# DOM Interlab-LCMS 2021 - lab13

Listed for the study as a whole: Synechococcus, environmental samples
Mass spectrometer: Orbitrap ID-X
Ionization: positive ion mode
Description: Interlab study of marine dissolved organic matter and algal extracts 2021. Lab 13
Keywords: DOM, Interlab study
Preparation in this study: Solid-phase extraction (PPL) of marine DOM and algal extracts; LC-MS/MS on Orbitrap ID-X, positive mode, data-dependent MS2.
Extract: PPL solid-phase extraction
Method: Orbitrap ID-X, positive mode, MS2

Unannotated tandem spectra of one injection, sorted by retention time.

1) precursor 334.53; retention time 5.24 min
STRONG, above 30% of base peak:
334.53
MEDIUM, 10-30%:
316.50
WEAK, below 10%:
334.50 334.57 182.30 334.46 176.32 303.43 288.48 334.43 317.46 317.51 334.48 190.35 133.20 222.37

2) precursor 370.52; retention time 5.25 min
STRONG, above 30% of base peak:
337.46 129.18 355.49 319.43 117.17 228.39 291.41 309.44 89.15 337.43
MEDIUM, 10-30%:
355.45 173.55 277.38 273.38 105.17 231.33 319.40 323.40

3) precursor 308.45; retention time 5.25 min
STRONG, above 30% of base peak:
292.44 292.41 232.33 294.42 278.38 236.40 292.48 278.41 278.45 204.30 264.38 247.36 250.38 233.31 250.35 293.41
MEDIUM, 10-30%:
69.10

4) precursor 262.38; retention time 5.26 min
STRONG, above 30% of base peak:
262.38 217.31
MEDIUM, 10-30%:
220.29 202.26 234.36 149.18 69.14 86.18
WEAK, below 10%:
199.28 174.24 173.28 216.33 148.20 167.24 262.44 147.20 153.21 131.15

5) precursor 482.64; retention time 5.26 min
STRONG, above 30% of base peak:
482.69 465.60 447.57 465.64 482.72 447.61
MEDIUM, 10-30%:
429.55 448.57 466.60 482.65 429.58 419.55 433.55 173.54 173.55 464.62 448.61 387.49

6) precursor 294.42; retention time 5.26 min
STRONG, above 30% of base peak:
294.50 294.42 294.46 262.37
MEDIUM, 10-30%:
276.40 220.35 276.43 234.34 188.26 202.29 294.44 230.31 216.32 294.39
WEAK, below 10%:
276.47 244.34

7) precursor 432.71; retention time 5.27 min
STRONG, above 30% of base peak:
89.15 133.22 415.67
MEDIUM, 10-30%:
177.29 416.67
WEAK, below 10%:
432.71 221.36 87.13 327.53 371.60 283.46 90.15 134.22 131.20

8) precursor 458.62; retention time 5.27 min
STRONG, above 30% of base peak:
423.55 405.52 423.58 377.50 405.56 441.58 458.65 395.53 359.47
MEDIUM, 10-30%:
345.44 458.62 363.47 441.61 359.50 409.52 387.49 373.46 423.51

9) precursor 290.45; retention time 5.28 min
STRONG, above 30% of base peak:
169.25
MEDIUM, 10-30%:
227.35 127.20 109.17 290.46 101.16 139.25 167.27 111.15 290.45 185.30
WEAK, below 10%:
121.22 273.40 123.20 290.50 157.28

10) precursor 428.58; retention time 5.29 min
STRONG, above 30% of base peak:
393.51 411.54 393.54 347.46 365.49 375.52 428.58 375.48 333.43
MEDIUM, 10-30%:
329.46 347.49 428.61 411.57 361.45 394.51 319.43 169.22

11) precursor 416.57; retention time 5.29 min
STRONG, above 30% of base peak:
216.34 381.50 416.64
MEDIUM, 10-30%:
363.47 399.52 335.44 123.24 353.47 363.50 381.53 159.22 416.62 321.42 349.44 399.56 335.48
WEAK, below 10%:
103.14

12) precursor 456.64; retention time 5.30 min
STRONG, above 30% of base peak:
421.57 421.53 403.54 439.60 456.64 375.52 375.48 357.49 439.56
MEDIUM, 10-30%:
173.54 393.51 361.49 393.54 385.51 343.46 389.51 456.68 343.42

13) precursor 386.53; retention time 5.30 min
STRONG, above 30% of base peak:
351.46 333.46 351.49 386.62 369.48 386.58 323.43 305.40 291.37 369.52 305.44 333.43 287.41 386.52
MEDIUM, 10-30%:
277.38 217.30 319.40 327.41

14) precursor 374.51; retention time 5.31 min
STRONG, above 30% of base peak:
374.57 374.60 86.18 339.44
MEDIUM, 10-30%:
185.35 339.48 162.24 311.42 72.15 321.45 374.53 215.35 357.47 173.55 279.36 213.37

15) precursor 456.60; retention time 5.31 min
STRONG, above 30% of base peak:
421.57 421.53 403.54 456.64 439.60 439.56 393.51 375.48 375.52 403.50 456.60 357.49
MEDIUM, 10-30%:
173.54 393.54 385.51 389.51 389.47 407.50

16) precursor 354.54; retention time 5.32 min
STRONG, above 30% of base peak:
354.58 354.54
MEDIUM, 10-30%:
354.62 354.51 294.46 319.43 336.48 102.16 291.41 354.47 337.46
WEAK, below 10%:
337.48 336.44 180.32 231.33 273.38

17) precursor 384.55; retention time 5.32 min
STRONG, above 30% of base peak:
349.47 367.50 384.58 384.55 303.42 384.62 331.45 321.45 384.51 366.48 261.37 349.44 368.50 367.47
MEDIUM, 10-30%:
289.39 285.40 331.41

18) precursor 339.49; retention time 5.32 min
STRONG, above 30% of base peak:
339.53 324.49 251.39
WEAK, below 10%:
265.42 309.45 88.13 339.49 293.44 322.45 124.20 325.49 234.34 264.41 203.31 210.37 307.43

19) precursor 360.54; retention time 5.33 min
STRONG, above 30% of base peak:
360.54 360.57
WEAK, below 10%:
342.49 325.45 176.27 86.18 342.51 201.32 173.54 279.40 307.42 360.50 297.39 360.51 325.41 144.21 311.38 265.33

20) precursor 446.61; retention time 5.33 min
STRONG, above 30% of base peak:
103.14 89.15 429.66 133.22 411.54
MEDIUM, 10-30%:
446.66 393.51 446.63 87.13 365.48 383.51 411.57 393.54 429.56 177.29 351.46 379.48 333.43

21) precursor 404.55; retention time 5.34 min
STRONG, above 30% of base peak:
404.61 404.64 369.48
MEDIUM, 10-30%:
404.58 323.43 351.46 341.46 351.49 369.52 387.51 337.43 387.54 305.40 291.37
WEAK, below 10%:
263.35 86.18 319.40 277.35

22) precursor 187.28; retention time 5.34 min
STRONG, above 30% of base peak:
123.20 95.18 81.15
MEDIUM, 10-30%:
79.13 151.22 105.17 141.23 187.28
WEAK, below 10%:
169.25 67.12 55.07 93.16

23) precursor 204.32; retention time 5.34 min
STRONG, above 30% of base peak:
123.20 187.28 204.34 95.18 169.25 81.15
MEDIUM, 10-30%:
141.23 151.23 79.13 105.17 204.38
WEAK, below 10%:
204.30 204.29 204.27 67.12 189.30 101.12

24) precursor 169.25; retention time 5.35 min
STRONG, above 30% of base peak:
123.20 95.18 109.17 81.15 95.14 79.13
MEDIUM, 10-30%:
151.23 67.12 169.25 105.17 128.23
WEAK, below 10%:
111.15 125.18 127.20 55.07 97.16 169.22 93.16

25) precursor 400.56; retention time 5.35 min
STRONG, above 30% of base peak:
367.50 367.47 349.47 321.45 339.44 385.53 385.49 349.44 321.42
MEDIUM, 10-30%:
307.42 173.54 339.48 335.45 303.42 353.44 289.39 307.39 335.41

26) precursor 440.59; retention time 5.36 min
STRONG, above 30% of base peak:
405.52 423.55 440.63 440.59 405.56 423.59 377.50 440.66 422.57 359.47 387.53 387.49 377.53 424.58 359.51 331.45
MEDIUM, 10-30%:
313.42 373.46

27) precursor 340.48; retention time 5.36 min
STRONG, above 30% of base peak:
340.51 340.53 88.13 203.31
MEDIUM, 10-30%:
325.49 280.43 252.39 175.29 340.55 80.13 202.32 95.18 140.21 340.48 235.37 322.48

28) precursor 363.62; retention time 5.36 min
STRONG, above 30% of base peak:
363.62
MEDIUM, 10-30%:
363.59 363.52
WEAK, below 10%:
363.55 319.52 105.17 173.54 119.20 264.46 346.47 345.49 331.46 118.17 246.43 229.39 145.24

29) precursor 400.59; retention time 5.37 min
STRONG, above 30% of base peak:
365.48 383.51 319.43 337.46 347.46 400.61 365.52 347.49 305.40
MEDIUM, 10-30%:
400.56 287.38 301.41 273.38 277.38 323.43 333.43 365.45 347.37

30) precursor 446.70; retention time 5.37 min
STRONG, above 30% of base peak:
103.14 429.66 89.15 133.22
MEDIUM, 10-30%:
87.13 446.70 177.29 446.66 147.21 411.54 131.20
WEAK, below 10%:
393.51 446.63 175.27 430.66 411.57 393.54 365.49

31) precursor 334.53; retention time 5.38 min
STRONG, above 30% of base peak:
334.53
MEDIUM, 10-30%:
316.50
WEAK, below 10%:
334.50 334.57 334.46 303.43 317.46 317.43 317.51 124.23 293.44 299.41 173.54 176.32 273.32 303.40 290.50 317.37

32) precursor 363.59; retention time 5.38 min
STRONG, above 30% of base peak:
363.62
MEDIUM, 10-30%:
363.59 363.52 363.55
WEAK, below 10%:
319.52 105.17 345.49 264.46 331.46 346.51 246.43 119.20 346.47 363.48 95.18 303.44

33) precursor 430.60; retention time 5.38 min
STRONG, above 30% of base peak:
395.53 373.23 377.50 413.55 430.65 349.47 246.20 367.50 430.62 317.42
MEDIUM, 10-30%:
377.53 395.56 363.47 331.45 335.44 289.39 381.50 390.27

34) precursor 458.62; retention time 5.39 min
STRONG, above 30% of base peak:
423.55 405.52 423.58 441.58 377.50 405.56 395.53
MEDIUM, 10-30%:
363.47 458.62 441.61 391.49 359.47 377.53 458.65 359.51 409.52 458.68 373.46

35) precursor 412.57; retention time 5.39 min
STRONG, above 30% of base peak:
377.50 412.60 395.53 412.57 349.47 331.45 359.47 377.53 412.64 394.54 317.42 380.51
MEDIUM, 10-30%:
395.56 345.44 359.51 396.52 377.46 188.22

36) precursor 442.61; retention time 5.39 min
STRONG, above 30% of base peak:
407.54 425.57 389.51 442.61 361.49 379.51
MEDIUM, 10-30%:
407.57 407.50 389.55 408.54 173.54 343.46 347.46 301.41 442.64 365.49 426.57
WEAK, below 10%:
442.66

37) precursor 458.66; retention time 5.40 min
STRONG, above 30% of base peak:
423.55 423.58 405.56 405.52 395.53 441.61 441.58 458.65 377.50 391.49
MEDIUM, 10-30%:
424.55 363.47 458.68 359.50 359.47 387.53 331.45 155.19

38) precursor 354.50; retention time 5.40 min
STRONG, above 30% of base peak:
354.54 354.58 354.51
MEDIUM, 10-30%:
337.46 319.43 322.45 273.38 294.46 102.16 336.48 291.41 319.47 354.47
WEAK, below 10%:
248.34 323.44 231.33

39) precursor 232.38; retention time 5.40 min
STRONG, above 30% of base peak:
114.20 146.26 69.14
MEDIUM, 10-30%:
214.36 232.38 129.22 200.33 232.40 96.18
WEAK, below 10%:
87.13 232.36 97.16 79.13 69.10 87.17 86.15 232.33

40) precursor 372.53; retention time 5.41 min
STRONG, above 30% of base peak:
185.35 162.24 86.18 339.48 339.44 72.15 311.42 357.47 321.45 213.37 293.39 321.41 279.36
MEDIUM, 10-30%:
265.37 102.16 261.33

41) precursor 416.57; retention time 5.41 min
STRONG, above 30% of base peak:
383.51 365.49 337.46 401.54 323.43 132.23 241.36 351.46 383.48
MEDIUM, 10-30%:
173.54 305.40 319.43 176.27 347.46 355.49 86.18 365.45

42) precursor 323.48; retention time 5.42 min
STRONG, above 30% of base peak:
323.48 323.52 306.44 291.42
MEDIUM, 10-30%:
323.45 306.40 323.56 246.36 292.41 263.40 305.45 173.27 278.41 274.38 264.38 217.30

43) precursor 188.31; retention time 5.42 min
STRONG, above 30% of base peak:
170.29 97.20 107.19 55.11 125.22
MEDIUM, 10-30%:
83.17 142.26 135.21 153.24 124.24 79.13
WEAK, below 10%:
67.12 152.26 57.13 93.16 81.15 55.07 69.10

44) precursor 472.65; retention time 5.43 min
STRONG, above 30% of base peak:
437.58 419.55 391.53 437.61 455.61 419.59
MEDIUM, 10-30%:
437.54 401.52 438.58 359.47 472.65 377.50 409.55 405.52 472.67 373.50 331.45 472.70

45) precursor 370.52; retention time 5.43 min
STRONG, above 30% of base peak:
335.44 370.52 370.57 353.47 370.55 335.48 370.59 307.42 289.39 338.46 317.45 353.51 247.34 201.29 289.43 275.36

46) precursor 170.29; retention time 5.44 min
STRONG, above 30% of base peak:
55.11 83.17 107.19 97.20 125.22 170.29 79.13 124.24
MEDIUM, 10-30%:
142.26 135.21 57.13 67.12 81.15 55.07 153.24 86.15 93.16
WEAK, below 10%:
69.10

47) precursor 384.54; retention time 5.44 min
STRONG, above 30% of base peak:
349.47 367.50 384.58 384.55 303.42 331.45 384.62 321.45 289.39 384.51 349.51
MEDIUM, 10-30%:
349.44 352.45 366.48 275.40 368.50

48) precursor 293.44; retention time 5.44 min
STRONG, above 30% of base peak:
293.44 124.20
MEDIUM, 10-30%:
293.48 248.37
WEAK, below 10%:
122.18 275.41 276.40 261.38 262.37 293.40 230.35 234.34 233.36 163.27 187.30 247.39 201.23

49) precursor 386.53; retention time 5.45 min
STRONG, above 30% of base peak:
353.47 335.44 307.42 371.50 325.45 371.41 293.39 289.39 173.55 247.34 275.36
MEDIUM, 10-30%:
321.42 335.48 311.42 86.18 261.37 353.44 219.32

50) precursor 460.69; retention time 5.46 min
STRONG, above 30% of base peak:
103.14
MEDIUM, 10-30%:
460.69 443.65 425.57 89.15 147.21 397.60 407.54 235.35 133.22 103.18
WEAK, below 10%:
87.13 460.66 191.28 361.49 379.51 347.46 425.60

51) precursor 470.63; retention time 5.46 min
STRONG, above 30% of base peak:
435.56 435.60 453.59 470.67 417.57 417.53 389.51 407.54 453.63 389.55 470.63
MEDIUM, 10-30%:
375.48 371.52 403.50 343.46 421.53 452.60 385.47

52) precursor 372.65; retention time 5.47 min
STRONG, above 30% of base peak:
372.65 117.17 242.42
MEDIUM, 10-30%:
114.20 259.46 372.59 355.61 227.40 146.26 89.15 337.46
WEAK, below 10%:
355.49 133.22 355.55 319.43 291.41 96.18

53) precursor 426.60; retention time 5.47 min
STRONG, above 30% of base peak:
391.53 409.56 426.60 426.63 345.48 373.50 391.49 426.56 363.50 409.52
MEDIUM, 10-30%:
331.45 408.57 285.39 327.45 392.53 410.55 426.67 377.46

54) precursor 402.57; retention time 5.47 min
STRONG, above 30% of base peak:
369.48 323.43 351.46 309.40 341.46 305.40 291.37 337.43 351.49 369.52
MEDIUM, 10-30%:
263.35 387.51 141.19 387.54 277.38 205.29

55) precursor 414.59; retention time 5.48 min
STRONG, above 30% of base peak:
381.50 381.53 363.47 335.44 399.52 363.50 353.47 367.47 321.41
MEDIUM, 10-30%:
317.45 399.56 307.42 349.44 289.39 335.48 303.39 285.36

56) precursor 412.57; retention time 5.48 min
STRONG, above 30% of base peak:
377.50 395.53 412.61 412.57 331.45 349.47 377.53 359.47
MEDIUM, 10-30%:
359.51 394.54 395.56 317.42 303.42 271.37 331.48 396.52 377.46

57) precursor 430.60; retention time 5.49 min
STRONG, above 30% of base peak:
395.53 413.55 377.50 349.47 430.65 367.50
MEDIUM, 10-30%:
335.44 395.56 317.42 430.62 363.47 381.50 331.45 413.52 396.53 395.49 303.42

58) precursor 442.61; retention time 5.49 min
STRONG, above 30% of base peak:
407.54 425.57 389.51 442.61 361.49 379.51 407.57
MEDIUM, 10-30%:
347.46 442.64 389.55 315.44 301.41 393.51 408.54 329.43 343.46 407.50 347.42

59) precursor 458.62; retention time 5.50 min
STRONG, above 30% of base peak:
423.55 423.58 405.52 405.56 377.50 441.58 395.53 391.49 458.65
MEDIUM, 10-30%:
441.61 89.15 363.47 409.52 387.53 359.47 458.62 458.68 373.46

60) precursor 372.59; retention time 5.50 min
STRONG, above 30% of base peak:
117.17 372.65 89.15
MEDIUM, 10-30%:
355.55 133.22 242.41 114.20 259.46 372.59 161.24
WEAK, below 10%:
337.46 355.49 355.61 177.29 356.55 146.26 372.62 340.42

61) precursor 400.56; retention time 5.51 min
STRONG, above 30% of base peak:
365.49 383.51 347.46 400.61 319.43 337.46 365.52 347.49 400.56 170.25 305.40
MEDIUM, 10-30%:
333.43 287.38 259.35 273.38 382.53

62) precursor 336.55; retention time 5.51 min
STRONG, above 30% of base peak:
336.55
WEAK, below 10%:
336.51 336.48 318.52 336.59 336.44 305.42 122.18 319.45 305.45 173.54 84.16 318.45 290.50 336.50 277.39

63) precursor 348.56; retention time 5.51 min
STRONG, above 30% of base peak:
348.56
MEDIUM, 10-30%:
169.25 348.53 158.24
WEAK, below 10%:
109.17 348.49 331.46 317.43 192.26 348.60 98.16 173.54 289.41 160.20 331.49 199.24 101.16 123.20

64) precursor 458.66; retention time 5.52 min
STRONG, above 30% of base peak:
423.55 423.58 405.56 441.58 395.53 405.52 377.50 458.65 363.47 424.55
MEDIUM, 10-30%:
391.49 441.61 458.68 359.50 345.44 377.53 409.52 373.46

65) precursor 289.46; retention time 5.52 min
STRONG, above 30% of base peak:
86.18 146.26 84.13
MEDIUM, 10-30%:
144.21 272.42 289.46 212.34 257.38
WEAK, below 10%:
69.14 184.32 289.44 116.19 289.41 289.48

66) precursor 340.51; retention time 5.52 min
STRONG, above 30% of base peak:
340.51 88.13 340.55
MEDIUM, 10-30%:
280.43 203.31 175.29 340.59 208.33 340.48 95.18 322.48 266.40 80.13 322.45 173.54 305.44
WEAK, below 10%:
103.14

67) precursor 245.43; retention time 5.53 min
STRONG, above 30% of base peak:
72.15 146.26 86.18
WEAK, below 10%:
55.11 245.43 245.37 185.35

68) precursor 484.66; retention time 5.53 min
STRONG, above 30% of base peak:
449.59 484.70 431.56 467.62 449.63 403.54 431.60 484.66 449.55 450.59 421.57
MEDIUM, 10-30%:
385.51 389.51 435.56 417.53 371.48 468.62 343.46

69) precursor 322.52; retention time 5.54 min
STRONG, above 30% of base peak:
322.52 176.27 120.20
MEDIUM, 10-30%:
322.56 144.21 116.19 322.48
WEAK, below 10%:
322.45 84.13 291.42 263.40 305.45 158.24 304.49 159.22 304.42

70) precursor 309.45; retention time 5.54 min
STRONG, above 30% of base peak:
120.20 180.28 86.18 196.29
MEDIUM, 10-30%:
309.49 309.45 84.13 136.21 179.25 292.41
WEAK, below 10%:
309.53 121.18 186.28 232.33 59.11 277.43

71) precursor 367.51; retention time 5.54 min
STRONG, above 30% of base peak:
367.55 367.59 367.51 350.47
MEDIUM, 10-30%:
351.49 335.46 333.46 350.51 335.49 367.63 290.39 349.49 318.41 308.42 305.44 349.52 327.40

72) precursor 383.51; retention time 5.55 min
STRONG, above 30% of base peak:
383.57 349.47 367.50 383.60 366.52 366.48 321.45 303.42
MEDIUM, 10-30%:
331.45 383.53 352.49 351.47 334.42 351.50 348.46 285.39 383.71

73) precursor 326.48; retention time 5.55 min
STRONG, above 30% of base peak:
326.48 280.43
MEDIUM, 10-30%:
326.52 80.13 326.45 175.29 207.34 326.56 133.23 202.32 161.26 203.31 95.18 262.40 308.42 166.25
WEAK, below 10%:
74.10 262.33

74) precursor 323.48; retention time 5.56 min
STRONG, above 30% of base peak:
120.20 176.27 323.48 144.21 323.52
MEDIUM, 10-30%:
116.19 84.13 263.40 306.44 291.42
WEAK, below 10%:
323.56 246.36 306.40 292.41 158.24 159.22 274.34
